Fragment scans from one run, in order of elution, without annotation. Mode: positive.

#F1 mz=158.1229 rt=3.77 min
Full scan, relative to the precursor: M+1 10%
158.1226 | 100; 102.0589 | 86; 58.0661 | 42; 98.1000 | 42; 84.0829 | 26; 98.9747 | 26; 70.0666 | 20; 71.0760 | 20; 112.1112 | 20; 46.0673 | 13; 54.9874 | 13; 56.0534 | 13; 56.9651 | 13; 67.0552 | 13

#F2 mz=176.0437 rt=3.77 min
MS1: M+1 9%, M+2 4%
84.0494 | 100; 86.0075 | 97; 58.9961 | 72; 112.0234 | 43; 86.9931 | 20; 118.0859 | 20; 158.1262 | 20; 45.0334 | 13; 70.0678 | 13; 102.0547 | 13; 105.0060 | 13; 46.9981 | 7; 56.0534 | 7; 57.9869 | 7

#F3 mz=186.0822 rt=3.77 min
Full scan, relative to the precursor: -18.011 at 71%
84.9952 | 100; 113.0088 | 51; 128.0557 | 34; 41.0379 | 17; 53.0405 | 17; 58.9940 | 17; 84.0494 | 17; 86.0049 | 17; 86.9904 | 17; 102.0135 | 17; 102.9710 | 17; 112.0041 | 17; 139.0951 | 17; 140.0281 | 17

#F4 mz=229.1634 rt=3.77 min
86.0975 | 100; 116.0726 | 77; 70.0666 | 66; 183.1023 | 27; 72.0819 | 14; 84.0881 | 14; 138.9592 | 14; 146.9244 | 14; 167.0622 | 14; 44.0514 | 7; 56.9672 | 7; 69.0726 | 7; 73.0901 | 7; 84.9991 | 7

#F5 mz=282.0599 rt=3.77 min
150.9687 | 100; 98.9775 | 67; 168.9840 | 36; 86.0962 | 24; 111.0083 | 24; 122.9736 | 24; 136.0702 | 24; 259.0151 | 24; 40.0206 | 12; 44.0318 | 12; 47.0588 | 12; 48.9153 | 12; 70.0654 | 12; 82.0350 | 12

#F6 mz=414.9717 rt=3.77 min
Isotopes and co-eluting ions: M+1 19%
256.9722 | 100; 70.0631 | 67; 196.9834 | 67; 251.1459 | 67; 270.9239 | 67; 274.9848 | 67; 108.9450 | 33; 115.0724 | 33; 118.0737 | 33; 120.0811 | 33; 126.0771 | 33; 136.0374 | 33; 150.9756 | 33; 154.0423 | 33

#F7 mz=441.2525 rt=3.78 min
120.0826 | 100; 259.1237 | 21; 267.1412 | 21; 48.9025 | 10; 55.0301 | 10; 157.0976 | 10; 173.1362 | 10; 173.9304 | 10; 189.1126 | 10; 193.0035 | 10; 198.9508 | 10; 249.1366 | 10; 251.9060 | 10; 256.9700 | 10

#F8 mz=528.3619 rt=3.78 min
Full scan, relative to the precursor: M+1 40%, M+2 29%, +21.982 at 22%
211.1529 | 100; 310.2306 | 67; 68.0138 | 33; 93.9631 | 33; 132.1109 | 33; 160.0512 | 33; 177.1105 | 33; 183.1461 | 33; 187.1157 | 33; 219.1508 | 33; 224.1261 | 33; 231.0845 | 33; 244.0542 | 33; 263.1252 | 33

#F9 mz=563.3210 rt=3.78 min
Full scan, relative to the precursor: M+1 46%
155.0154 | 100; 184.0715 | 67; 268.1160 | 67; 443.0312 | 67; 68.9033 | 33; 83.9889 | 33; 126.1434 | 33; 145.9754 | 33; 167.9643 | 33; 193.9810 | 33; 198.8775 | 33; 211.1611 | 33; 215.0261 | 33; 217.8276 | 33

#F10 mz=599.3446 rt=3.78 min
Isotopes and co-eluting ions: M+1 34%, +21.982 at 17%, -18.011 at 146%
339.3034 | 100; 155.0154 | 14; 563.3149 | 9; 419.2739 | 7; 265.2632 | 5; 335.0892 | 5; 340.3060 | 5; 427.3149 | 5; 81.0692 | 3; 98.9831 | 3; 111.1209 | 3; 123.1217 | 3; 155.9442 | 3; 261.0479 | 3

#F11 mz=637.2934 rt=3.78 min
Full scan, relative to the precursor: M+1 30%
637.2903 | 100; 339.2982 | 41; 457.2295 | 33; 304.1393 | 10; 322.1579 | 10; 427.3062 | 10; 435.2387 | 10; 509.2578 | 10; 517.0096 | 10; 73.0636 | 5; 91.8823 | 5; 93.9046 | 5; 155.0259 | 5; 165.9577 | 5

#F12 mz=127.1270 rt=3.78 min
68.0521 | 100; 43.0304 | 60; 85.0820 | 27; 59.0501 | 9; 76.0033 | 9; 116.0680 | 9; 117.9714 | 9; 40.0428 | 8; 41.0235 | 8; 42.0351 | 8; 42.9079 | 8; 48.0727 | 8; 54.0628 | 8; 56.0292 | 8

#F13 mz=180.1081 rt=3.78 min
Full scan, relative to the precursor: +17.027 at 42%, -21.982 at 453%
56.9672 | 100; 45.0353 | 34; 180.1081 | 27; 134.1036 | 14; 137.1099 | 14; 67.9964 | 7; 71.0417 | 7; 83.0564 | 7; 93.0282 | 7; 96.0590 | 7; 107.0740 | 7; 108.0842 | 7; 110.0553 | 7; 121.0919 | 7

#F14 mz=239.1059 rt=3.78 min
98.9775 | 100; 134.0694 | 5

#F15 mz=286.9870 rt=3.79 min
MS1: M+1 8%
214.9581 | 100; 154.9384 | 65; 198.9687 | 63; 196.9518 | 33; 98.9761 | 20; 112.9237 | 10; 172.9421 | 10; 232.9748 | 10; 55.0416 | 5; 59.0609 | 5; 66.0029 | 5; 73.0685 | 5; 81.0489 | 5; 93.0757 | 5

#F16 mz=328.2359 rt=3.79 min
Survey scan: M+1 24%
214.9581 | 100; 86.0988 | 64; 198.9647 | 40; 70.0666 | 24; 116.0771 | 24; 72.0819 | 19; 154.9349 | 19; 185.1715 | 14; 226.9670 | 14; 59.0652 | 10; 60.0598 | 10; 98.9859 | 10; 183.1556 | 10; 196.9498 | 10

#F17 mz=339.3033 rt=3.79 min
256.9745 | 100; 98.9761 | 36; 95.0876 | 12; 214.9602 | 12; 69.1006 | 8; 81.0742 | 8; 81.9981 | 8; 83.0859 | 8; 86.1027 | 8; 111.1224 | 8; 185.1600 | 8; 198.9647 | 8; 238.0018 | 8; 55.0562 | 4

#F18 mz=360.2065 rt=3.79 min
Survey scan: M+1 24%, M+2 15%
70.0678 | 100; 184.9497 | 77; 228.9914 | 77; 256.9767 | 62; 154.9384 | 46; 213.1262 | 46; 156.9479 | 31; 182.9863 | 31; 196.9478 | 31; 210.9814 | 31; 214.9643 | 31; 240.9923 | 31; 258.9812 | 31; 44.9213 | 15

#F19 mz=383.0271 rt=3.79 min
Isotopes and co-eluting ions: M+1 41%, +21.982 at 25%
250.9789 | 100; 210.0333 | 37; 220.9709 | 25; 292.9937 | 25; 322.9984 | 25; 41.0208 | 12; 86.9603 | 12; 112.0606 | 12; 115.0844 | 12; 135.0018 | 12; 150.0015 | 12; 157.1892 | 12; 165.9795 | 12; 182.0901 | 12

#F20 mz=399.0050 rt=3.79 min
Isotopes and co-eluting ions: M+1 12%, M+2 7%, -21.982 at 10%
316.9976 | 100; 266.9529 | 79; 244.9727 | 42; 338.9773 | 42; 256.9722 | 33; 308.9670 | 33; 184.9516 | 25; 194.9354 | 25; 226.9670 | 25; 236.9450 | 25; 70.0666 | 17; 71.0867 | 17; 112.0532 | 17; 155.0871 | 17

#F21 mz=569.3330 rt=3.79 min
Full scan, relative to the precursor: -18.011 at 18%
155.0136 | 100; 327.3065 | 100; 81.0730 | 67; 173.0327 | 67; 316.9901 | 67; 69.9573 | 33; 98.0249 | 33; 109.9109 | 33; 111.1253 | 33; 133.9816 | 33; 149.9379 | 33; 150.0635 | 33; 183.0586 | 33; 185.2135 | 33

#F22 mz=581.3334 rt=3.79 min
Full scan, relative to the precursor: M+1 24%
339.2982 | 100; 155.0136 | 96; 265.2564 | 40; 98.9887 | 30; 317.0776 | 30; 95.0876 | 20; 247.2569 | 20; 409.3195 | 20; 47.9208 | 10; 83.0872 | 10; 91.8648 | 10; 111.1209 | 10; 113.1030 | 10; 135.1194 | 10

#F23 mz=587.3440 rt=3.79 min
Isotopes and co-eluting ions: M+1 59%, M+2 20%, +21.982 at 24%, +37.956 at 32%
327.3039 | 100; 155.0172 | 80; 466.9693 | 80; 339.3034 | 40; 415.3179 | 40; 515.2121 | 40; 43.0074 | 20; 98.8978 | 20; 149.1610 | 20; 177.7957 | 20; 207.2623 | 20; 235.0235 | 20; 265.1534 | 20; 275.2925 | 20

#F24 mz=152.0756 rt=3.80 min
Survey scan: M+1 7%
107.0755 | 100; 135.0329 | 36; 106.0672 | 22; 152.0741 | 22; 92.0561 | 17; 110.0391 | 17; 134.0710 | 17; 79.9657 | 11; 108.0871 | 11; 124.0763 | 11; 50.0621 | 6; 54.0297 | 6; 67.0403 | 6; 77.0434 | 6

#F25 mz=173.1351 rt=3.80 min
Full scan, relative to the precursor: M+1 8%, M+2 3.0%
86.0988 | 100; 69.0714 | 43; 42.0342 | 39; 59.0620 | 29; 44.0514 | 21; 127.1271 | 12; 41.0388 | 9; 73.0648 | 6; 115.0754 | 5; 45.0344 | 3; 82.9988 | 3; 99.0572 | 3; 118.0676 | 3; 173.1362 | 3

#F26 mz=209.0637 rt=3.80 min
86.0988 | 100; 69.0726 | 67; 127.1302 | 67; 193.1461 | 67; 40.9452 | 33; 59.0598 | 33; 107.0551 | 33; 120.0950 | 33; 122.0232 | 33; 137.0342 | 33; 139.8718 | 33; 141.9421 | 33; 149.0375 | 33; 155.1326 | 33

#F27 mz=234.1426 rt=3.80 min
111.0439 | 100; 191.1590 | 59; 155.0784 | 47; 45.0344 | 36; 83.0487 | 36; 127.0732 | 36; 148.1193 | 36; 150.1324 | 36; 173.0826 | 36; 55.0562 | 24; 72.0437 | 24; 98.0332 | 24; 101.0562 | 24; 145.0836 | 24

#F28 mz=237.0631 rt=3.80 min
125.0755 | 100; 84.0481 | 44; 126.0266 | 27; 41.0397 | 18; 80.0550 | 18; 98.9859 | 18; 107.0595 | 18; 124.0669 | 18; 155.0731 | 18; 56.0481 | 9; 59.0566 | 9; 83.0603 | 9; 86.1236 | 9; 95.0602 | 9

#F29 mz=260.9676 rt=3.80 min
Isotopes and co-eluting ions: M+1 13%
98.9789 | 100; 99.9797 | 53; 42.9033 | 18; 50.0532 | 18; 57.0160 | 18; 68.0231 | 18; 73.9045 | 18; 86.0988 | 18; 95.1178 | 18; 99.1285 | 18; 101.9510 | 18; 118.1027 | 18; 123.0624 | 18; 141.0427 | 18

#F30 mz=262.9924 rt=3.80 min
120.0857 | 100; 98.9817 | 67; 232.0940 | 67; 46.0577 | 33; 63.8862 | 33; 70.0666 | 33; 71.0831 | 33; 73.0516 | 33; 81.0780 | 33; 84.0585 | 33; 98.0638 | 33; 98.8629 | 33; 101.0152 | 33; 101.9439 | 33

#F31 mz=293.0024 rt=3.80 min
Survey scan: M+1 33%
135.0067 | 100; 115.0271 | 50; 48.0395 | 25; 51.9804 | 25; 98.9719 | 25; 101.0534 | 25; 130.0530 | 25; 147.0556 | 25; 147.9637 | 25; 152.9280 | 25; 155.9196 | 25; 160.9646 | 25; 188.8306 | 25; 193.0289 | 25

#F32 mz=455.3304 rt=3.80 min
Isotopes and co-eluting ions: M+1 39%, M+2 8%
294.2845 | 100; 134.0499 | 35; 265.2632 | 35; 177.1385 | 23; 191.0696 | 23; 60.0598 | 12; 64.9782 | 12; 71.0760 | 12; 88.0422 | 12; 104.9700 | 12; 121.1043 | 12; 139.9766 | 12; 173.0622 | 12; 174.8435 | 12

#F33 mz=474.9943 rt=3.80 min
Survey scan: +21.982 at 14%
414.9714 | 100; 342.9450 | 100; 270.9215 | 60; 256.9790 | 40; 354.9314 | 40; 384.9509 | 40; 43.0599 | 20; 59.0620 | 20; 102.8755 | 20; 120.9404 | 20; 143.0292 | 20; 162.2133 | 20; 182.8381 | 20; 191.8572 | 20

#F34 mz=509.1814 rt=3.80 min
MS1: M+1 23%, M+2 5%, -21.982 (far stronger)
266.0879 | 100; 112.0547 | 88; 244.0937 | 26; 245.7190 | 26; 397.9439 | 26; 56.9004 | 13; 66.0772 | 13; 78.8749 | 13; 98.9537 | 13; 105.9167 | 13; 134.0434 | 13; 144.0630 | 13; 145.0379 | 13; 163.0593 | 13

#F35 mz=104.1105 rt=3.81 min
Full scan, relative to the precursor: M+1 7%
60.0827 | 100; 58.0672 | 63; 44.0533 | 25; 45.0372 | 20; 104.1079 | 20; 43.0157 | 5; 86.9446 | 5; 41.0433 | 4; 42.0351 | 4; 46.0692 | 4; 52.9188 | 4; 53.9130 | 4; 56.0502 | 4; 56.9694 | 4

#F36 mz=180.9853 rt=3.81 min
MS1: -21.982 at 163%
98.9775 | 100; 54.9863 | 8; 71.9531 | 5

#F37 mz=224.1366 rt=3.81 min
98.9775 | 100; 71.9531 | 8; 54.9895 | 7; 99.9811 | 5; 56.9651 | 3; 100.9856 | 3; 136.0735 | 3; 190.0918 | 3; 206.1268 | 3

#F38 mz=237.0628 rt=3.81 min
125.0739 | 100; 84.0481 | 61; 126.0234 | 40; 108.0447 | 30; 56.0492 | 20; 137.0260 | 20; 41.0379 | 10; 43.0553 | 10; 47.0685 | 10; 56.9662 | 10; 59.0631 | 10; 68.9815 | 10; 80.0487 | 10; 94.9986 | 10

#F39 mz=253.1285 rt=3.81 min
120.0842 | 100; 60.0478 | 25; 56.9672 | 19; 128.9910 | 19; 129.9937 | 19; 100.9954 | 13; 101.9936 | 13; 207.1106 | 13; 43.0028 | 6; 64.0661 | 6; 73.9650 | 6; 78.9797 | 6; 82.0146 | 6; 83.0206 | 6

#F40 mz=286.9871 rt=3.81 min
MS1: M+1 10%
214.9581 | 100; 198.9647 | 61; 154.9366 | 56; 196.9458 | 40; 98.9761 | 18; 136.0604 | 14; 112.9296 | 9; 140.9193 | 9; 141.9990 | 9; 172.9532 | 9; 226.9628 | 9; 244.9749 | 9; 56.0534 | 5; 59.0577 | 5

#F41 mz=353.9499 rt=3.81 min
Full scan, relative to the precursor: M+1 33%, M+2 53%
59.0641 | 100; 285.9140 | 80; 312.9246 | 60; 313.9149 | 60; 340.9206 | 60; 42.0342 | 40; 198.9825 | 40; 341.9178 | 40; 72.0915 | 20; 98.9789 | 20; 107.8885 | 20; 124.0778 | 20; 125.9730 | 20; 135.0133 | 20

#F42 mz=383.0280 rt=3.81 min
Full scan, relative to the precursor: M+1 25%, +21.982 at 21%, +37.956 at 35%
250.9678 | 100; 292.9936 | 60; 322.9958 | 60; 150.0050 | 40; 318.7916 | 40; 64.0042 | 20; 67.0863 | 20; 101.0548 | 20; 112.0562 | 20; 148.0286 | 20; 151.8247 | 20; 210.0231 | 20; 210.9855 | 20; 214.9189 | 20

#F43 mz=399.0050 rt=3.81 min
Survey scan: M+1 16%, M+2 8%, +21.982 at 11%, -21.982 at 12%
316.9975 | 100; 266.9643 | 78; 308.9645 | 69; 338.9876 | 53; 236.9449 | 42; 226.9628 | 32; 244.9705 | 32; 278.9561 | 32; 340.9362 | 32; 211.1631 | 21; 214.9560 | 21; 238.9567 | 21; 250.9655 | 21; 256.9790 | 21

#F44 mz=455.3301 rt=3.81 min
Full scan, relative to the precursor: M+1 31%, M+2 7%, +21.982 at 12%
294.2845 | 100; 134.0483 | 28; 74.0254 | 19; 88.0409 | 19; 116.0362 | 19; 191.0793 | 19; 193.0015 | 19; 322.2739 | 19; 100.0036 | 9; 173.0696 | 9; 200.7966 | 9; 208.9044 | 9; 220.7745 | 9; 226.9585 | 9

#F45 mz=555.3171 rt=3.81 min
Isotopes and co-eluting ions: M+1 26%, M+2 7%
313.2827 | 100; 155.0154 | 99; 393.2563 | 25; 239.2458 | 18; 317.0776 | 18; 401.3068 | 18; 85.1028 | 14; 537.3047 | 14; 98.9915 | 11; 109.1035 | 11; 57.0702 | 7; 83.0885 | 7; 97.1031 | 7; 243.0365 | 7

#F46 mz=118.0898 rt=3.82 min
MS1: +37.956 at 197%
58.0682 | 100; 59.0738 | 52; 118.0919 | 21; 46.9962 | 7; 55.0561 | 7; 56.0376 | 7; 91.0583 | 7; 102.0261 | 7; 41.0153 | 6; 43.0626 | 6; 43.9777 | 6; 44.9627 | 6; 47.9918 | 6; 52.9770 | 6

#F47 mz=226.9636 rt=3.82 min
70.0654 | 100; 112.9221 | 64; 84.9990 | 48; 103.0137 | 48; 54.9863 | 32; 58.0660 | 32; 114.1004 | 32; 126.0233 | 32; 44.0495 | 16; 72.0472 | 16; 75.8795 | 16; 77.0199 | 16; 79.0571 | 16; 96.0823 | 16

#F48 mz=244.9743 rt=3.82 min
113.0565 | 100; 112.0546 | 90; 142.0358 | 50; 102.0361 | 45; 102.9723 | 37; 70.0665 | 32; 80.0549 | 32; 116.0739 | 32; 154.9400 | 32; 85.0146 | 26; 114.0464 | 19; 68.0531 | 13; 96.0300 | 13; 101.0109 | 13

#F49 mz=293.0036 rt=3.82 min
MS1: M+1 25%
135.0066 | 100; 112.0546 | 40; 160.9591 | 40; 112.9221 | 26; 113.0550 | 26; 142.0374 | 26; 154.9435 | 26; 59.0652 | 13; 80.0549 | 13; 82.0298 | 13; 85.0172 | 13; 89.0432 | 13; 95.0218 | 13; 96.0300 | 13

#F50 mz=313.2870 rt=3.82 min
199.9847 | 100; 57.0722 | 67; 137.0555 | 67; 186.0750 | 67; 313.2849 | 67; 43.0479 | 33; 45.0456 | 33; 71.0866 | 33; 83.0884 | 33; 91.0583 | 33; 98.9732 | 33; 149.0339 | 33; 160.0261 | 33; 163.0089 | 33

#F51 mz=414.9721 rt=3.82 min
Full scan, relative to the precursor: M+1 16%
256.9742 | 100; 214.9682 | 22; 264.9678 | 22; 278.9582 | 22; 282.9108 | 22; 308.9766 | 22; 136.0668 | 11; 155.1780 | 11; 162.9497 | 11; 232.9702 | 11; 236.9404 | 11; 259.9611 | 11; 260.8910 | 11; 270.9236 | 11

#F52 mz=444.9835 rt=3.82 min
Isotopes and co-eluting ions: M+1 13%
312.9268 | 100; 330.9495 | 40; 257.0147 | 20; 270.9189 | 20; 354.9363 | 20; 364.3120 | 20; 384.9588 | 20; 53.0312 | 10; 107.0303 | 10; 114.1259 | 10; 131.0886 | 10; 142.8526 | 10; 150.9409 | 10; 160.8450 | 10

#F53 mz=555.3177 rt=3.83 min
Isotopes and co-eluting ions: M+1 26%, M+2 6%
155.0135 | 100; 313.2924 | 88; 393.2587 | 63; 239.2455 | 33; 317.0823 | 16; 401.3008 | 16; 537.3009 | 12; 57.0712 | 8; 71.0842 | 8; 95.0862 | 8; 97.1044 | 8; 109.1034 | 8; 127.1555 | 8; 169.1995 | 8

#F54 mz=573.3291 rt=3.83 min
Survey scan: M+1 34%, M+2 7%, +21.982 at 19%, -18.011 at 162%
313.2849 | 100; 155.0170 | 14; 239.2433 | 9; 393.2587 | 9; 537.3172 | 7; 317.0648 | 6; 98.9886 | 4; 240.2530 | 4; 314.2957 | 4; 335.0965 | 4; 394.2599 | 4; 401.3120 | 4; 452.9987 | 4

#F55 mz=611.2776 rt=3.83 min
611.2715 | 100; 313.2824 | 42; 356.0890 | 40; 282.0605 | 20; 355.0872 | 15; 155.0170 | 10; 373.0522 | 10; 537.2911 | 10; 555.2977 | 10; 578.1166 | 10; 44.9353 | 5; 82.0018 | 5; 112.0635 | 5; 148.0695 | 5

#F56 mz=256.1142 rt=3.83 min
98.9788 | 100; 89.0617 | 67; 172.9511 | 67; 214.9661 | 67; 49.0411 | 33; 69.0293 | 33; 104.9886 | 33; 113.0012 | 33; 114.9502 | 33; 121.0331 | 33; 124.0120 | 33; 135.0246 | 33; 137.9602 | 33; 154.9435 | 33

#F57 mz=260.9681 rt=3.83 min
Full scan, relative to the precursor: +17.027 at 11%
98.9788 | 100; 99.9782 | 23; 112.0233 | 15; 141.0443 | 15; 55.0551 | 8; 61.8858 | 8; 76.0424 | 8; 102.9652 | 8; 130.0528 | 8; 138.0477 | 8; 155.0275 | 8; 157.0586 | 8; 163.0842 | 8; 173.2063 | 8

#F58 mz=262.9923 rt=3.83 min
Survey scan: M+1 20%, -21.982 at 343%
101.0151 | 100; 104.9930 | 100; 115.0240 | 100; 217.0875 | 100; 232.0788 | 100; 79.1109 | 50; 95.0629 | 50; 98.9704 | 50; 112.0694 | 50; 116.0709 | 50; 120.0841 | 50; 123.8587 | 50; 136.0832 | 50; 143.0374 | 50

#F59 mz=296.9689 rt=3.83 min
214.9599 | 100; 196.9437 | 29; 252.2002 | 29; 263.0998 | 29; 98.9760 | 15; 109.9181 | 15; 112.0248 | 15; 116.0512 | 15; 149.0339 | 15; 154.9417 | 15; 166.0572 | 15; 179.0833 | 15; 188.1763 | 15; 190.0199 | 15

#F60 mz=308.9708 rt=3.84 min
59.0608 | 100; 170.0671 | 23; 256.9742 | 23; 128.9876 | 16; 188.0799 | 16; 40.9631 | 8; 42.0332 | 8; 98.9788 | 8; 110.9016 | 8; 140.0563 | 8; 147.1202 | 8; 154.9312 | 8; 175.8631 | 8; 183.0051 | 8

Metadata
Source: Homo sapiens
Mass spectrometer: ABI Sciex 6600 TripleTOF
Preparation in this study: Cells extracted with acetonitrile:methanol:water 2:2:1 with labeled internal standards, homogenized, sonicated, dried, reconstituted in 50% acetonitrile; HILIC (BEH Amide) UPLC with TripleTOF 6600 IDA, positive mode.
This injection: material: breast cancer cells; genotype: YEATS7 knockdown; strain: MCF-7; chromatography: Reversed phase; ACQUITY UPLC BEH Amide (100 x 2.1mm,1.7um)
Dataset: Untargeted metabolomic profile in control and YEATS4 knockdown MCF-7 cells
